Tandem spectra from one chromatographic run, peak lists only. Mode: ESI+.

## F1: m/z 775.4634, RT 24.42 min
high, over 30%: 211.0136, 757.4146, 210.0598, 184.0951. mid, 5 to 30%: 698.4708, 677.4867, 717.1935, 719.2734, 715.3722, 185.0818.

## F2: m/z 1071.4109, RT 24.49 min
high, over 30%: 511.1056, 433.1190, 479.0797. mid, 5 to 30%: 304.9403, 347.0830, 287.1072, 529.1154, 497.0881. low, up to 5%: 579.4082, 859.6002.

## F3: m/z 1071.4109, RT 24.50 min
high, over 30%: 1015.3457, 511.0702, 567.1343, 959.2671, 433.0488. mid, 5 to 30%: 983.3778, 479.1476, 927.3215, 1039.3811, 881.3064.

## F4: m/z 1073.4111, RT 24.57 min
high, over 30%: 1017.2961, 569.1754, 513.1830, 961.2712. mid, 5 to 30%: 435.1212, 512.2701, 568.1218, 511.1884, 985.4559, 567.1157.

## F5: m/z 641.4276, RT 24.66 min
high, over 30%: 447.3560, 582.1650, 423.7347, 585.3858, 371.0197, 632.9789, 595.6785, 631.7800, 586.1426, 599.2170.

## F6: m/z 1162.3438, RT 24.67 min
high, over 30%: 602.0374. mid, 5 to 30%: 570.0138, 524.0497, 600.0339, 438.0159, 395.8712, 601.0375. low, up to 5%: 537.3726, 270.0798, 832.3647.

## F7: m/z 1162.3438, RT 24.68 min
high, over 30%: 658.0768, 602.0085. mid, 5 to 30%: 1079.3340, 657.2159, 601.0198, 656.1986. low, up to 5%: 600.0840, 570.0943, 524.0808, 602.6666.

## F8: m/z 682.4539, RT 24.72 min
high, over 30%: 664.4691, 363.3024, 673.3304, 522.4683. mid, 5 to 30%: 653.3289, 490.3686, 608.1774, 626.4791, 426.1135, 533.1295.

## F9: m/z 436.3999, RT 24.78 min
high, over 30%: 391.3622. mid, 5 to 30%: 381.3425, 324.9800, 322.8882, 184.1144, 353.3799, 124.9616, 419.3354, 418.2537. low, up to 5%: 378.2396.

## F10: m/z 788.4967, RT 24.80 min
high, over 30%: 788.5010, 770.5851, 184.0895. mid, 5 to 30%: 771.7236, 603.6543, 769.9674, 714.4789, 752.2295, 570.3838, 746.4709.

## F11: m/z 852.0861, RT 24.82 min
high, over 30%: 834.9979. mid, 5 to 30%: 833.7083, 793.7974, 792.7471, 570.3528, 667.6544, 749.3782, 718.4824, 584.1639, 765.9354.

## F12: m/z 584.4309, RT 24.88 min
high, over 30%: 584.4388, 311.3133. mid, 5 to 30%: 566.3599, 567.5284, 525.3289, 524.3190, 229.1603, 371.2969, 528.2507, 526.4601.

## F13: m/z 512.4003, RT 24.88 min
high, over 30%: 104.1070, 512.3970, 105.1103. mid, 5 to 30%: 184.0730, 185.0765, 186.0774, 106.1107. low, up to 5%: 124.9997.

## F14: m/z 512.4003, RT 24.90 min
high, over 30%: 451.3369, 494.3877, 105.1008, 495.3228. mid, 5 to 30%: 104.0532, 450.1950, 452.2862, 453.3354, 168.0282, 227.2601.

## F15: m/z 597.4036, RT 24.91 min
high, over 30%: 219.1739. mid, 5 to 30%: 299.0148, 523.2655, 281.0035, 228.9010, 250.9933, 184.0728. low, up to 5%: 224.9794, 355.0401, 191.1433.

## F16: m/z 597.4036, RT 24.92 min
high, over 30%: 561.9916, 509.7916, 542.5365, 317.9748, 369.2713, 524.9413, 570.0918, 315.0969, 454.2783, 579.3006.

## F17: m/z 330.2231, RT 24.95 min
high, over 30%: 312.3251, 270.2416, 298.2743, 98.9843, 304.9449. mid, 5 to 30%: 312.2948, 130.0867, 227.2005, 210.1002, 190.7828.

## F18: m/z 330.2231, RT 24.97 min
high, over 30%: 312.2208, 244.9604, 270.1132, 313.1705, 239.2309. mid, 5 to 30%: 284.3136, 164.0141, 285.1747, 326.1100, 265.2819.

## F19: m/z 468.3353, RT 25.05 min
high, over 30%: 296.3218, 294.3154, 314.3320, 295.3187. mid, 5 to 30%: 450.3242, 312.3259, 468.3347, 394.2975, 313.3290. low, up to 5%: 393.2943.

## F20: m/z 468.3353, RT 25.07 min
high, over 30%: 450.3125. mid, 5 to 30%: 449.3147, 314.2841, 425.3305, 313.2785, 312.2632. low, up to 5%: 448.3698, 451.3117.

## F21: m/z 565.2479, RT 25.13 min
high, over 30%: 509.1725. mid, 5 to 30%: 335.1389, 271.1238, 453.1070, 279.0298, 547.3067, 241.1116. low, up to 5%: 215.1685, 377.1665, 548.2697.

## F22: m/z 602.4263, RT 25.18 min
high, over 30%: 166.0221, 384.1892, 219.1741. mid, 5 to 30%: 493.0969, 191.0241, 515.3082, 241.1566, 477.0640, 104.1073, 184.0730.

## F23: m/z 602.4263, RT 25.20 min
high, over 30%: 384.2292, 584.0536, 584.6675. mid, 5 to 30%: 438.7698, 166.0504, 546.2995, 543.3671, 593.7200, 558.4407, 544.2673.

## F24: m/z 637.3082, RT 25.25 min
high, over 30%: 637.3021. mid, 5 to 30%: 581.2325, 393.0860, 353.1875, 525.1752, 581.3110. low, up to 5%: 337.0235, 165.0310, 469.1166, 297.1248.

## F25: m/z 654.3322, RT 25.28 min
high, over 30%: 637.3364, 598.2300. mid, 5 to 30%: 627.1319, 636.3783, 451.3705, 638.1543, 594.2947, 551.7280, 385.2438, 596.6024.

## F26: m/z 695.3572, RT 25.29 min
high, over 30%: 637.3988. mid, 5 to 30%: 677.4443, 597.5250, 506.3094, 635.2248, 659.2711. low, up to 5%: 543.5161, 478.2506, 596.7468, 184.0808.

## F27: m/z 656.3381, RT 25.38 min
high, over 30%: 639.4554. mid, 5 to 30%: 600.4500. low, up to 5%: 551.6351, 637.7024, 355.3591, 620.2403, 453.1292.

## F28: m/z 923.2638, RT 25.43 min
high, over 30%: 493.0960, 923.2615, 477.0645. mid, 5 to 30%: 511.1055. low, up to 5%: 437.0349, 315.0573, 663.4894.

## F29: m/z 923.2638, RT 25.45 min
high, over 30%: 493.0854. mid, 5 to 30%: 477.1781, 663.5619. low, up to 5%: 863.6499, 494.1841, 905.7249, 904.9093, 835.7795, 671.3229, 613.2997.

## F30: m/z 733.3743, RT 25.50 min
high, over 30%: 183.9933. mid, 5 to 30%: 715.6392, 714.7306, 674.5610, 675.6344, 478.5615, 670.6211, 547.3704, 643.2679, 695.1034.

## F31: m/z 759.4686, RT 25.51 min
high, over 30%: 524.3364, 630.2513, 468.2256. mid, 5 to 30%: 686.3180, 219.1458, 184.0449, 217.1072, 742.4691. low, up to 5%: 503.0622, 504.1320.

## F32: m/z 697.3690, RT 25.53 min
high, over 30%: 637.2952. mid, 5 to 30%: 599.5701, 638.2775, 679.7029, 654.4033. low, up to 5%: 678.6367, 680.6014, 639.3655, 641.5201.

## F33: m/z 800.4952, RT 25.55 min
high, over 30%: 184.0385, 782.7892, 660.2296. mid, 5 to 30%: 715.4363, 593.7373, 781.5514, 740.6783, 768.4308, 615.7227, 765.4106.

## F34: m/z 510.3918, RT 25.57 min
high, over 30%: 510.3958, 104.1138, 492.3605. mid, 5 to 30%: 449.3290, 451.4113, 493.5871, 184.1159, 467.3785, 433.3533, 327.2607.

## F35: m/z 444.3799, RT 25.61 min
high, over 30%: 311.3526, 444.3828, 427.2732, 426.2328. mid, 5 to 30%: 384.2341, 385.2361, 400.3694. low, up to 5%: 381.2534, 370.3242, 188.0338.

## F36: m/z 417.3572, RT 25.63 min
high, over 30%: 399.3387, 381.3040, 167.0890. mid, 5 to 30%: 357.2248, 361.1741, 297.2048, 131.0751, 400.3046, 320.2466, 371.4049.

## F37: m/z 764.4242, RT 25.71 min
high, over 30%: 546.2783. mid, 5 to 30%: 736.4680, 328.0852, 285.0505. low, up to 5%: 708.3922, 748.4198, 547.1778, 749.4142, 746.5016, 518.2693.

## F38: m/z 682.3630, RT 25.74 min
high, over 30%: 623.6786, 626.4425, 624.5108, 452.3228, 664.0693, 654.5886, 536.3698, 608.8669, 646.5646, 640.3564.

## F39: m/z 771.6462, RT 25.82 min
high, over 30%: 184.1049, 712.6680, 753.5804, 711.7131, 754.4946. mid, 5 to 30%: 690.6455, 729.4935, 735.1060, 512.2527, 739.3424.

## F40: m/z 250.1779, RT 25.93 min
high, over 30%: 250.1774. mid, 5 to 30%: 241.9872, 223.9763. low, up to 5%: 153.0698, 233.0355, 95.0493, 227.9252, 232.0750, 204.1374, 232.1299.

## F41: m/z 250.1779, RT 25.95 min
high, over 30%: 232.2277, 207.1203, 204.1250, 149.1101. mid, 5 to 30%: 123.0003, 233.2718, 205.9565, 160.0699, 208.1195, 152.1671.

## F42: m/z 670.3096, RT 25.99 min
high, over 30%: 312.3683, 614.3902, 651.5575, 284.2993, 613.5692, 510.7737, 558.3000, 311.2675, 652.5975, 610.4774.

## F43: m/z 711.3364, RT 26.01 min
high, over 30%: 692.5300, 694.4070, 653.3794, 693.4956, 326.0730, 383.2740, 675.4846, 550.2987, 468.3922, 429.4200.

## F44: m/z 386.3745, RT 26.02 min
high, over 30%: 325.3245. mid, 5 to 30%: 368.2310, 354.3543, 324.2999, 341.9784, 326.2087. low, up to 5%: 330.0838, 340.2711, 308.1993.

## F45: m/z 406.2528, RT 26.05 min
high, over 30%: 406.2524. mid, 5 to 30%: 390.2217, 391.2250.

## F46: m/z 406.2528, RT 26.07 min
high, over 30%: 390.2295, 391.2139. mid, 5 to 30%: 388.3693.

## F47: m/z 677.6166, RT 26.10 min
high, over 30%: 184.0728, 409.1378. mid, 5 to 30%: 408.1434, 580.3507, 565.2098, 229.8440, 527.1243, 410.1424, 298.1435, 307.3112.

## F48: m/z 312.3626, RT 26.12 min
high, over 30%: 312.3623, 311.2943, 312.2978. low, up to 5%: 312.2534, 312.2027, 312.2220.

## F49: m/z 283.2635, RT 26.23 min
high, over 30%: 265.2502. mid, 5 to 30%: 213.1533, 199.1953, 266.2966, 197.0585, 210.1892, 227.2870, 266.9782, 247.2575, 177.2235.

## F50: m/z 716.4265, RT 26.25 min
high, over 30%: 410.1175, 207.0273, 548.3533, 660.3577, 604.3044. mid, 5 to 30%: 547.6909, 510.1107, 509.1914, 508.4057, 698.4811.

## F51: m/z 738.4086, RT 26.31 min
high, over 30%: 548.2932. mid, 5 to 30%: 695.4742, 530.2915, 694.4722, 549.3046. low, up to 5%: 532.3591, 213.0545, 681.5145, 547.4227, 722.6802.

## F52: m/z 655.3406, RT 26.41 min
high, over 30%: 599.2349. mid, 5 to 30%: 636.9484, 596.9536, 467.1376, 613.0985, 501.5026, 193.1691, 639.0348, 623.3460, 637.8862.

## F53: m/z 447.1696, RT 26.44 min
high, over 30%: 429.3213, 387.1758, 141.1257, 289.2286, 431.1681. mid, 5 to 30%: 391.1617, 335.2141, 417.2932, 369.0821, 388.2786.

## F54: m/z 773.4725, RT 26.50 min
high, over 30%: 183.9465, 755.4812. mid, 5 to 30%: 715.4208, 555.2782, 683.4586, 717.4414, 647.4976, 771.0203, 714.2657, 185.1178.

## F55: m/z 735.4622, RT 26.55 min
high, over 30%: 184.0153. mid, 5 to 30%: 717.0074, 494.0238, 510.4159, 706.3110, 718.0302, 479.1163, 679.4401, 718.7153, 680.5352.

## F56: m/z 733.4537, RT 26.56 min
high, over 30%: 184.0730. mid, 5 to 30%: 191.1425, 185.0764. low, up to 5%: 135.0804, 151.0753.

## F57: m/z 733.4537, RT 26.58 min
high, over 30%: 184.0228, 715.2357. mid, 5 to 30%: 677.4810, 716.2297, 672.7267, 690.7572, 697.2393, 689.5754, 695.4183, 544.5519.

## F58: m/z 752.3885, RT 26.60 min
high, over 30%: 722.3403, 752.3864, 562.2510. mid, 5 to 30%: 213.1246, 720.3965, 532.2026. low, up to 5%: 506.1895, 696.3245, 184.0730, 191.1426.

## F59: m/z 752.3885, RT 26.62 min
high, over 30%: 562.2269. mid, 5 to 30%: 696.3064, 653.5691, 722.4771, 546.4120, 737.4529, 736.5442, 733.8248, 720.4967, 691.5074.

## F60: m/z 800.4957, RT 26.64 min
high, over 30%: 782.5480, 184.0169. mid, 5 to 30%: 740.4282, 783.6527, 484.5070, 659.5999, 778.6517, 611.3087, 700.6877, 692.9181.

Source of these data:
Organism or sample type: Homo sapiens
Acquired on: LTQ Orbitrap Velos
Method: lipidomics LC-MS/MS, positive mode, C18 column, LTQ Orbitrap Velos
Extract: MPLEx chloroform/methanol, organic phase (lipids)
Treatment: mock infection
Material: cultured lung cells, lipid extract
Time: 48 h
Strain: Calu-3
Project: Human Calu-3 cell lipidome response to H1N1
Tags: omics, lipidomics, H7N9
Repository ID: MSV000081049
